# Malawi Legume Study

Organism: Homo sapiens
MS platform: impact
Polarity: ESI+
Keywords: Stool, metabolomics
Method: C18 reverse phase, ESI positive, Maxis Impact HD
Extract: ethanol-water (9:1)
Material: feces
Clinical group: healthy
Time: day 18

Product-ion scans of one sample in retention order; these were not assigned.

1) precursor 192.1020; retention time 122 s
m/z (Th)     RA
77.8887      52
81.0321      39
91.0548      50
112.9882     32
119.0056     32
135.0470     73
135.0960     34
135.9442     52
142.0027     45
149.0840     68
163.0668     50
168.9691     37
170.9717     55
175.0848     41
177.0554     84
178.9914     70
182.0748     43
184.0721     39
192.1006     999

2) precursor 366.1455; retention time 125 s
m/z (Th)     RA
83.0211      404
85.0288      489
86.0976      446
107.0886     893
121.0824     595
125.0786     446
134.0094     425
150.9846     680
164.0780     446
165.0607     340
167.0306     638
187.1507     574
189.0429     425
189.0793     595
201.0725     638
229.9452     617
239.0406     510
251.1196     595
253.0978     446
258.9921     680
259.9548     553
300.0460     404
306.9861     723
311.9659     680
328.1278     425
333.2320     659
339.2294     638
359.2311     340
359.9054     361
364.1530     999

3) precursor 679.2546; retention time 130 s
m/z (Th)     RA
126.0505     48
135.8692     60
149.0593     70
158.0042     53
158.8545     87
160.0421     455
160.9792     80
185.0916     60
187.1062     53
192.8914     48
204.0075     65
229.0971     48
229.1194     63
251.7324     58
271.0371     128
337.1006     573
338.0968     82
341.9728     77
364.9775     56
365.1368     999
365.1904     82
366.1377     341
367.1607     77
388.9728     53
394.0868     82
410.0418     48
424.9770     65
436.1790     77
440.9689     65
470.0168     60
473.2197     65
530.0527     60
578.8215     56
623.9818     63
630.1510     63
630.7645     51

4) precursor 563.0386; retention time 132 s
m/z (Th)     RA
156.0125     145
177.0278     37
204.0860     44
205.0644     34
207.0830     41
211.1102     58
225.1098     40
238.0054     44
253.0113     38
269.0653     32
271.0273     162
293.0142     999
293.0734     43
294.0138     59
295.0100     100
295.1526     38
306.1424     46
311.0224     114
337.1020     40
345.0045     32
346.0152     60
365.1322     50
371.9645     53
384.1169     78
387.0925     34
399.9499     37
416.5102     35
419.0809     37
421.0203     38
435.5185     43
443.0301     44
449.7891     40
463.0221     35
519.4634     37
522.5244     40
527.1056     35

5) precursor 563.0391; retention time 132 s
m/z (Th)     RA
87.0554      29
122.0725     45
137.0000     30
156.0096     117
156.0853     28
177.0555     25
182.9167     29
185.1604     27
201.0035     27
244.1414     36
253.1452     27
255.0704     28
271.0366     117
290.0077     34
292.9634     70
293.0120     999
293.9924     26
294.0200     153
295.0165     83
296.1800     27
302.0430     31
311.0244     48
323.0748     26
334.0273     36
337.1096     48
344.9933     45
410.9779     30
420.9519     40
463.0593     27
466.0177     25
468.0633     35
506.9834     29
512.5241     30
520.0630     46
540.7335     36
540.9852     28

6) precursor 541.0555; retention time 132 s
m/z (Th)     RA
108.0438     143
109.0498     72
112.0479     51
156.0100     735
157.0122     117
181.1226     53
197.0181     51
217.1501     49
228.1179     45
235.1326     53
259.2543     64
261.0577     60
266.0198     60
269.0701     55
271.0297     999
272.0218     57
273.0353     134
277.1157     47
300.0391     57
301.0498     75
318.1395     47
337.0986     98
358.2739     53
363.0032     81
377.0825     51
388.9540     77
401.0375     64
411.1415     79
420.4994     62
443.1826     51
444.9667     57
467.0407     47
483.0794     47
483.5401     70
495.2500     92
512.8919     47

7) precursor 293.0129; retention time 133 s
m/z (Th)     RA
97.0238      78
99.0799      60
103.0521     65
109.1058     71
123.0459     52
130.0854     68
139.0371     301
140.0714     71
143.1057     55
153.0596     115
153.1240     60
156.0737     58
158.0089     55
167.1089     60
181.0480     71
197.1316     58
202.0379     50
215.0245     71
228.0643     81
232.0983     73
233.0795     58
233.1871     68
237.1042     84
241.8876     68
250.1747     76
251.0191     105
251.0834     60
251.1316     60
253.1655     60
265.0803     52
273.9877     78
274.1283     92
275.0948     92
291.0766     52
291.1143     86
293.0103     999

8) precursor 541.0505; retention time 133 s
m/z (Th)     RA
86.0973      66
112.1140     72
130.0821     49
156.0124     549
165.0700     66
186.0156     61
195.9990     87
199.0639     59
245.0711     54
249.8967     59
261.0432     74
270.9433     74
271.0323     999
271.9997     112
272.0303     273
273.0398     179
274.0282     59
285.0655     66
310.1695     59
337.1032     186
344.9528     56
344.9867     56
347.0015     66
383.8338     51
387.9915     56
397.1857     59
400.2491     51
432.1885     66
445.8549     69
489.0073     74
498.3109     66
503.9595     61
523.2994     54
528.7640     69
538.2505     74
539.1852     79

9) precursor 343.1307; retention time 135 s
m/z (Th)     RA
105.0332     287
116.0733     68
117.0327     31
121.1003     41
142.0617     50
147.1142     48
149.0728     55
156.0091     31
157.1322     41
160.0427     44
163.0744     999
164.0777     105
179.0028     74
185.0772     31
186.1210     70
210.0797     70
213.1113     57
234.0284     31
243.0436     44
247.1284     41
253.0684     41
256.0629     35
257.0312     41
261.0880     67
275.1285     55
284.0657     54
290.1547     46
303.0707     80
304.0462     41
313.1795     59
315.0020     37
317.0862     41
317.7579     43
332.7517     52
341.0307     65
343.1260     709

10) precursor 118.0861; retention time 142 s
m/z (Th)     RA
116.9633     20
118.0867     999
118.1251     119

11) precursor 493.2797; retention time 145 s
m/z (Th)     RA
101.0734     60
102.0562     108
129.1405     74
146.0340     68
149.0605     121
155.1248     76
193.0579     89
213.0442     63
213.1217     113
225.0912     79
227.0892     71
235.0773     66
237.0793     60
251.0694     66
265.0799     139
280.1196     87
282.9876     87
308.1176     74
312.9868     60
330.8449     76
335.0906     68
338.1096     137
352.4141     63
366.1805     74
371.1546     60
388.0424     97
389.0133     79
392.0430     71
407.0605     124
420.0221     63
432.9585     76
450.2343     89
458.0791     97
476.7299     100
486.6783     74
493.2808     999

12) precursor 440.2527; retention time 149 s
m/z (Th)     RA
120.0798     67
139.0526     55
147.0445     420
148.0482     139
179.0007     67
184.0907     52
197.0228     55
206.1175     728
211.0544     67
213.0517     99
242.9891     62
243.0552     55
244.1330     52
251.9931     77
275.1694     60
277.1882     127
285.1609     55
294.2154     122
295.2311     55
301.0554     55
311.0608     70
311.1490     75
312.1548     85
331.1045     72
331.8993     85
336.1358     55
337.1025     60
350.1376     102
357.1929     80
377.0862     112
388.0594     70
394.1294     60
402.1068     75
425.0460     77
438.2506     55
440.2495     999

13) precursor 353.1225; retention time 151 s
m/z (Th)     RA
95.0836      73
100.0412     64
107.0516     114
114.0363     220
115.0186     193
122.0619     189
127.9842     85
134.0576     141
141.0482     62
143.0579     79
157.9928     95
160.0426     448
162.0493     145
189.0695     375
191.0752     62
200.1168     70
209.0336     93
217.0562     62
243.0397     75
255.0449     311
273.0823     93
275.0968     68
275.7378     83
295.1087     79
298.1001     73
311.0673     85
311.1034     137
312.1216     66
323.1057     757
324.1059     147
328.1854     70
339.0981     89
340.1300     129
349.0865     999
350.0871     247
351.0871     122

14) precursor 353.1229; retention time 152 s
m/z (Th)     RA
107.0491     482
114.0369     172
115.0219     80
122.0588     200
126.0383     83
128.0507     122
136.0713     94
146.0614     158
160.0430     475
161.0486     110
162.0363     170
189.0659     216
191.0807     110
197.0405     124
199.0497     103
199.0709     110
211.0518     117
217.0587     186
233.0503     94
243.0457     165
246.0846     188
254.0805     92
255.0125     106
255.0524     126
277.0937     85
295.1055     94
299.1008     122
311.1019     101
323.1020     779
324.1058     170
332.1025     172
339.0973     85
340.1328     170
349.0842     999
350.0867     237
351.0856     175

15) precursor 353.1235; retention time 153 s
m/z (Th)     RA
114.0359     148
119.0588     108
122.0612     100
128.0530     126
134.0591     143
160.0174     88
160.0439     442
161.0417     88
161.0699     103
162.0376     166
187.0536     154
189.0683     491
191.0615     91
197.0728     94
199.0361     91
211.0373     114
217.0400     106
217.0710     100
243.0481     100
246.0865     160
255.0443     168
271.0761     97
277.0987     108
283.1137     126
286.0742     91
288.0673     94
311.0964     245
323.1039     625
324.0749     154
324.0996     194
324.1265     106
331.1105     134
335.2495     94
340.1311     126
349.0833     999
350.0817     160

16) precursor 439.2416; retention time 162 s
m/z (Th)     RA
119.0471     90
129.1345     54
133.0661     52
147.0434     873
151.0818     48
157.8948     46
167.1151     52
181.0337     50
184.1419     69
189.0299     58
201.0519     173
203.1150     69
204.1014     457
206.1159     96
242.1700     69
257.0586     50
265.1415     44
275.1779     142
275.2047     67
280.9468     48
285.9467     44
291.0669     48
292.2016     999
293.1980     163
321.1742     61
323.0876     65
324.0941     54
337.2026     54
350.0360     60
365.2542     56
371.6612     61
393.9334     46
399.0784     67
421.3666     96
423.2368     48
439.2402     453

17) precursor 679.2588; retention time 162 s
m/z (Th)     RA
127.0220     50
156.1130     68
160.9925     50
246.1371     46
263.0174     59
267.9588     61
271.1209     70
291.0143     72
299.0352     52
307.9655     57
337.1057     696
338.1060     68
339.1150     92
351.2285     52
365.1361     999
366.1363     190
405.0724     61
409.0901     50
446.1894     50
447.0479     55
456.8867     46
466.2401     52
475.7355     57
502.9025     44
509.4779     48
510.4942     48
515.2169     48
520.4616     57
575.2021     50
578.6965     59
578.9987     55
584.3111     52
589.1201     59
622.0392     48
628.2630     55
637.0397     46

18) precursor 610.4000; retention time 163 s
m/z (Th)     RA
121.1018     48
128.0689     43
135.1143     43
184.1292     45
244.0829     41
249.1592     51
251.0559     41
257.1405     58
272.0873     65
285.0679     43
289.9635     48
306.0715     64
337.0986     60
339.0923     50
344.0636     51
378.1829     48
382.1399     50
389.0738     50
395.2722     51
417.0857     43
457.0669     46
457.3482     51
461.4929     48
472.9011     45
474.9032     45
481.3054     43
485.0815     48
538.6603     48
563.5571     46
569.6137     46
592.2644     96
592.3232     84
592.3835     999
593.3892     433
594.3938     57
610.3958     369

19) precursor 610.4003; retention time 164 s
m/z (Th)     RA
172.0445     65
177.0652     98
179.0086     68
295.1379     101
307.1764     76
337.1045     210
373.0901     74
383.1541     76
391.1024     71
398.9176     82
405.8374     101
406.6996     76
417.0751     104
422.4992     82
433.0602     71
457.3972     87
465.0148     123
484.8707     90
498.0481     134
504.9789     68
518.1989     87
520.7523     79
523.1767     87
537.0013     71
547.2797     68
552.3735     104
555.4264     85
555.6647     74
573.0208     74
592.3843     999
593.3868     254
594.3852     68
603.4594     79
608.0610     76
608.3676     112
610.3972     363

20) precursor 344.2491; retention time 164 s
m/z (Th)     RA
86.0942      95
96.0542      46
105.0323     253
107.0488     61
128.0771     56
160.0405     41
163.0421     73
163.0741     999
164.0778     54
165.0913     66
166.9336     49
175.1073     54
176.8633     68
180.8965     61
185.1486     124
202.1042     46
204.8877     41
212.8592     61
213.0447     58
213.1613     217
219.0137     54
228.1271     85
231.9889     49
245.0682     56
248.0589     93
252.0616     61
263.8978     61
277.1156     54
291.9746     49
327.0357     51
336.9353     46

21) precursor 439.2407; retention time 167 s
m/z (Th)     RA
112.1097     43
116.0709     48
119.0489     180
126.0573     43
145.0299     46
147.0446     999
148.0485     67
152.0535     49
169.0941     51
197.0141     75
204.0360     41
204.1013     608
205.1035     120
219.1301     59
221.1307     113
227.0507     41
229.0996     41
263.2430     41
271.0633     41
274.1910     147
275.1831     99
276.1749     54
288.1695     48
292.2026     434
293.2034     128
323.1086     46
334.0614     51
339.1928     46
344.0177     73
345.6772     43
354.9973     67
372.2170     61
420.2221     65
421.2101     43
437.1150     64
439.2346     391

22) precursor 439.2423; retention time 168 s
m/z (Th)     RA
91.0548      54
99.1118      58
119.0514     68
134.0795     56
137.0467     64
139.0826     60
147.0436     999
148.0440     83
165.0954     68
186.0321     76
204.1012     586
205.1326     54
218.1208     141
221.0663     60
221.1392     75
275.1778     137
288.9653     62
292.2025     527
293.2024     99
293.3640     54
294.2011     54
300.9556     58
307.1562     73
339.2267     64
355.0370     56
358.2510     58
368.0253     66
381.7285     66
385.0236     76
386.1109     87
401.8399     68
408.1164     75
416.8488     64
417.0937     56
437.2689     58
439.2411     397

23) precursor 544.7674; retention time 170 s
m/z (Th)     RA
127.0370     70
135.0783     65
140.1072     86
181.0633     65
190.0706     94
209.0419     81
213.1197     83
244.0279     94
249.0375     75
275.1927     67
289.1017     75
319.1905     108
321.1569     75
325.1059     70
337.1064     202
367.1885     124
367.2125     199
385.0228     83
390.1598     102
394.0331     67
410.0134     86
412.0502     97
430.3251     156
430.4276     83
431.2055     92
431.3296     67
446.9920     70
448.0388     97
479.1670     67
482.6760     67
535.2627     67
535.7635     999
536.2610     870
536.7743     108
540.4287     67
542.3417     70

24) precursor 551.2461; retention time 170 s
m/z (Th)     RA
122.0256     73
158.0591     122
159.1171     83
197.0105     73
209.0495     106
215.1373     93
232.0894     93
258.2012     79
258.9518     83
281.0525     96
283.0397     86
285.0513     83
291.0276     103
293.0875     79
301.1557     73
320.8747     96
320.9687     73
334.1471     69
342.0518     83
348.0263     83
357.0584     103
365.0453     79
370.8664     93
371.1029     79
380.0668     89
392.0659     83
416.0667     96
430.2336     73
448.7909     73
465.7200     79
465.9173     86
487.1739     96
507.8378     79
518.1567     106
544.2503     73
551.2479     999

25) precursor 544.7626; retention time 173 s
m/z (Th)     RA
115.0415     96
142.1222     86
144.0617     103
145.0540     127
173.1241     120
183.0068     93
183.0738     93
187.0292     106
197.0195     103
213.0854     106
233.0985     110
254.0195     96
261.0861     106
275.0250     89
285.9600     93
287.1649     96
295.1011     168
337.1074     264
346.9174     113
387.2436     89
402.1302     117
406.8606     89
440.0884     93
442.0499     103
443.9764     93
448.3422     281
449.3489     230
457.2039     443
457.7046     137
504.6811     113
520.7401     103
534.7427     124
535.7632     673
536.2623     498
540.5880     93
544.7651     999

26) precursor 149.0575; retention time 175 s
m/z (Th)     RA
76.1111      34
77.0399      30
105.0332     268
106.0356     46
108.0788     26
120.0202     22
122.0174     41
128.0224     25
130.1200     28
149.0587     999

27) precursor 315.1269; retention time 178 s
m/z (Th)     RA
105.0319     111
149.0593     999
150.0623     115
227.0654     20

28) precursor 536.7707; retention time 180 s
m/z (Th)     RA
86.0928      66
115.0378     55
131.0468     66
133.0464     84
160.0449     106
163.0574     71
179.1088     62
189.1646     53
225.0266     53
248.9543     55
254.0103     71
295.1429     84
296.0991     75
324.0596     77
325.1059     66
337.1040     124
340.9883     55
377.0228     69
385.0036     57
414.3304     73
422.1278     53
432.4469     66
437.0038     91
466.8332     53
467.2833     55
473.8969     75
477.1883     60
486.0271     53
487.5767     62
505.3991     66
519.2495     60
527.5225     53
527.7652     999
528.2669     849
528.7629     385
534.2654     71

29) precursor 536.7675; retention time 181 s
m/z (Th)     RA
112.0747     95
114.1029     46
119.0853     41
127.0373     50
163.0618     76
187.1485     39
189.0727     42
204.0735     41
229.0740     37
247.9935     37
283.1102     54
309.0185     41
325.1142     53
325.1341     44
326.0812     40
337.1042     47
351.1225     51
373.1203     54
374.6607     39
391.1863     37
396.9271     41
414.1032     36
414.3358     113
416.0622     46
432.3502     71
434.6976     39
447.1670     46
527.6480     49
527.7642     999
528.2009     74
528.2689     453
528.4611     37
528.7695     126
529.2653     73
532.2357     36
534.5064     41

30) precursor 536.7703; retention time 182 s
m/z (Th)     RA
112.0774     39
122.0607     47
127.0424     54
133.0539     52
161.1282     58
163.0600     55
165.0727     38
191.0322     44
227.0913     41
239.1904     62
260.0763     57
287.0952     41
295.1086     38
335.1231     41
346.9475     48
361.1888     38
374.1800     52
375.0471     42
394.1335     49
408.1133     44
414.3364     52
432.3640     81
456.3588     47
460.7128     45
461.7314     41
490.8792     41
493.1083     39
500.3263     41
512.4997     41
524.2255     39
527.7639     999
528.2667     675
528.3946     74
528.7720     167
529.2620     99
533.5008     45

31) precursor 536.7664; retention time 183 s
m/z (Th)     RA
112.0708     94
133.0282     73
150.0526     71
178.9780     76
197.0088     82
215.0826     97
222.1585     88
223.0701     100
236.1345     79
256.1156     91
282.9535     82
295.0997     71
324.9647     91
325.9409     85
327.1404     71
334.8822     85
337.1020     244
338.1036     100
364.4407     100
375.0272     115
391.3271     118
393.9147     82
409.1036     79
414.3499     135
421.2003     88
432.8864     97
437.2786     103
441.7704     82
442.1998     82
509.0483     88
522.1569     97
527.7676     999
528.1529     88
528.2662     420
528.7751     132
529.7751     118

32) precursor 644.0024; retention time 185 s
m/z (Th)     RA
121.0482     88
174.0843     72
180.0967     104
209.1018     88
250.8297     95
284.9532     82
285.0730     104
310.1732     98
325.1201     72
327.0655     75
327.1421     78
329.1119     91
338.1032     95
357.0221     101
357.3205     85
373.0681     78
386.1920     101
388.1990     88
400.1975     85
403.9709     72
412.9229     78
413.2401     104
416.9765     88
437.5108     78
478.2729     88
500.0358     78
506.1078     104
514.0534     118
524.5513     91
528.1808     95
534.9607     82
536.2780     104
600.0490     127
616.6862     98
622.4787     114
644.0103     999

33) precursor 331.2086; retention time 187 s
m/z (Th)     RA
120.0823     41
144.9519     21
149.0594     999
150.0671     71
165.0546     23
186.1555     20
259.0110     20
269.0263     20
272.0403     21
273.0280     20
308.9308     27
329.1466     24
329.1876     93
331.2088     587

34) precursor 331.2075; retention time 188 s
m/z (Th)     RA
89.0628      22
95.0482      19
95.0872      28
123.0513     21
149.0590     908
150.0649     138
157.9863     21
165.0757     20
216.9867     31
242.1754     19
278.9403     21
297.0213     20
322.0999     23
322.1805     21
329.1931     134
331.2079     999

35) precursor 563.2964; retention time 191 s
m/z (Th)     RA
97.0309      176
127.0359     244
133.0484     131
145.0500     176
147.0769     136
159.1078     158
161.1304     154
163.0569     583
177.0565     136
177.1308     154
187.1095     249
215.1303     131
223.0558     131
229.0713     127
241.0611     136
266.9669     158
290.9309     136
298.0797     154
313.9985     131
328.3824     181
389.0906     127
408.1209     136
425.1785     131
435.0779     131
444.2973     136
457.2089     488
457.7081     217
490.3508     439
505.1411     136
526.7367     371
527.2613     276
535.7057     276
535.7575     999
536.2623     344
556.7670     303
557.7380     167

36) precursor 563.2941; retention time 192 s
m/z (Th)     RA
115.0364     182
145.0588     157
145.1024     176
163.0582     708
230.9716     170
251.1250     157
297.0629     194
324.1182     206
325.1111     297
328.9732     230
329.1799     176
333.0093     194
337.1149     297
364.0073     218
395.2961     218
401.0097     194
409.0438     194
420.0190     200
457.2099     605
461.1407     260
468.0311     248
483.3452     170
485.7931     200
497.0405     260
509.3701     176
526.7477     612
527.2561     442
535.7643     999
536.2214     206
536.2675     581
536.7584     520
544.7624     182
556.7558     230
557.2590     303
561.2714     164
563.2939     176

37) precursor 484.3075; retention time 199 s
m/z (Th)     RA
86.0977      109
111.0763     68
120.0842     88
127.1133     85
155.1082     94
156.0734     121
164.0744     74
164.1203     62
166.0891     59
203.0315     71
225.1359     71
246.0334     71
246.1398     68
251.0828     56
265.9870     74
267.0685     77
291.1804     56
293.2087     59
296.0922     85
298.9951     74
310.1825     91
311.9206     88
319.0418     56
337.1120     103
339.8907     62
341.2408     59
399.2515     68
402.2802     59
421.2953     74
428.4317     80
438.3121     71
439.3002     71
440.2902     71
451.0846     68
468.6614     71
484.3013     999

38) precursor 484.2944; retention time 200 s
m/z (Th)     RA
160.9954     446
163.0647     500
181.0433     607
181.1201     428
192.8685     410
205.0780     464
218.1306     446
233.0362     625
277.0122     428
285.1690     500
290.1984     856
294.1747     660
297.0667     410
315.9860     589
336.1756     518
337.0013     446
337.1063     643
344.0262     446
357.0888     482
358.0530     428
372.0718     553
380.9695     678
394.0463     428
411.2886     571
416.7883     732
428.2538     446
431.1753     643
438.2985     643
444.8187     446
454.0155     464
454.5339     410
464.2051     446
464.2622     428
466.2874     999
469.2562     410
470.3154     625

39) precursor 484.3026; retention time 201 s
m/z (Th)     RA
110.0711     120
130.0644     58
134.0608     74
136.0072     67
141.0645     71
145.0998     60
165.0544     58
171.0332     58
171.0607     69
177.0944     60
182.0478     67
195.0909     67
205.1648     78
243.0334     62
256.9267     81
285.1237     64
292.1374     92
309.2213     69
317.0317     55
317.0836     67
337.1077     182
367.9291     83
387.9119     58
388.6585     83
413.3064     58
420.2795     99
422.0034     90
425.4652     71
438.2903     99
441.2977     69
452.1174     69
466.2876     106
467.2957     113
482.2447     78
482.2880     78
484.3016     999

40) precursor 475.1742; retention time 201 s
m/z (Th)     RA
130.0505     82
169.0313     86
207.0803     96
224.0721     92
224.1110     79
226.1206     86
230.9011     73
233.0650     69
254.1405     69
256.1271     89
260.0948     79
268.0953     92
271.9644     86
272.1448     132
292.1117     69
299.1394     999
300.1443     270
307.1299     162
323.1604     76
331.0950     112
331.1816     99
345.9580     105
346.9897     145
355.1320     125
374.2255     79
381.1055     73
390.8835     79
411.0414     135
414.1281     122
422.1399     109
442.5312     115
452.0135     82
464.1858     86
468.1400     89
473.2064     73
475.1697     567
